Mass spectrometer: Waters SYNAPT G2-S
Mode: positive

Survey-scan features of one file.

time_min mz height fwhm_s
1.85 168.102 1.1e3 8
1.85 246.170 1.1e3 8
1.85 132.044 1.1e3 4
1.87 209.129 5.9e3 5
1.87 244.097 5.8e3 6
1.87 276.126 4.7e3 5
1.87 174.091 3.4e3 6
1.87 231.112 2.7e3 7
1.87 163.076 1.9e3 5
1.87 266.139 1.8e3 3
1.87 159.029 1.5e3 4
1.87 193.123 1.2e3 11
1.87 211.133 9.4e2 12
1.87 199.097 8.1e2 5
1.89 189.127 6.0e3 6
1.89 166.086 5.8e3 4
1.89 269.149 4.9e3 7
1.89 116.071 4.8e3 14
1.89 177.055 4.4e3 7
1.89 132.102 4.3e3 8
1.89 243.135 3.9e3 6
1.89 207.138 3.9e3 6
1.89 261.090 3.2e3 6
1.89 247.129 2.9e3 5
1.89 201.124 2.7e3 5
1.89 225.123 2.4e3 9
1.89 145.029 2.0e3 6
1.89 177.091 1.6e3 18
1.89 250.144 1.4e3 5
1.89 270.134 1.3e3 7
1.89 181.097 1.3e3 6
1.89 188.107 1.2e3 5
1.89 219.138 1.1e3 8
1.89 168.080 9.4e2 8
1.89 220.061 7.4e2 5
1.92 151.112 3.9e3 5
1.92 143.072 2.8e3 5
1.92 158.080 2.3e3 7
1.92 345.158 1.9e3 7
1.92 331.132 1.8e3 4
1.92 265.117 1.1e3 8
1.92 343.136 1.1e3 10
1.93 176.072 4.5e3 6
1.93 146.097 3.8e3 7
1.93 417.118 3.4e3 7
1.93 158.096 3.4e3 6
1.93 161.107 2.5e3 5
1.93 163.123 2.2e3 5
1.93 220.116 2.1e3 3
1.93 176.107 1.8e3 6
1.93 247.110 1.7e3 5
1.93 122.060 1.6e3 10
1.93 297.088 1.6e3 3
1.93 128.070 1.6e3 7
1.93 148.076 1.6e3 9
1.93 240.123 1.5e3 13
1.93 215.105 1.3e3 8
1.93 165.054 1.2e3 4
1.93 132.081 1.0e3 8
1.93 202.108 9.8e2 8
1.93 375.129 9.5e2 5
1.93 357.153 9.1e2 14
1.93 187.110 8.7e2 10
1.93 253.144 5.1e2 8
1.93 280.096 4.1e2 19
1.95 209.117 5.5e3 3
1.95 550.343 3.9e3 3
1.95 131.086 2.4e3 6
1.95 191.107 2.2e3 4
1.95 191.143 1.6e3 6
1.95 287.055 1.4e3 6
1.95 186.113 1.3e3 6
1.95 173.132 1.2e3 6
1.95 371.131 1.1e3 6
1.95 260.092 9.2e2 9
1.95 252.122 8.9e2 11
1.95 295.116 6.8e2 6
1.97 172.061 4.1e3 3
1.97 286.110 1.9e3 4
1.97 125.096 1.2e3 4
1.97 162.022 1.2e3 6
1.97 253.119 1.1e3 7
1.97 246.048 1.0e3 4
1.97 252.134 9.9e2 9
1.97 231.103 5.2e2 11
1.97 229.104 4.8e2 6
1.97 333.148 3.4e2 8
1.99 285.124 6.2e3 5
1.99 302.150 5.4e3 5
1.99 179.106 3.0e3 4
1.99 373.149 2.8e3 5
1.99 162.092 2.8e3 9
1.99 270.078 2.6e3 6
1.99 136.076 1.5e3 7
1.99 159.092 1.3e3 5
1.99 161.096 1.2e3 7
1.99 302.196 1.0e3 4
1.99 164.038 9.3e2 11
1.99 252.160 6.6e2 5
2.00 151.112 4.3e3 3
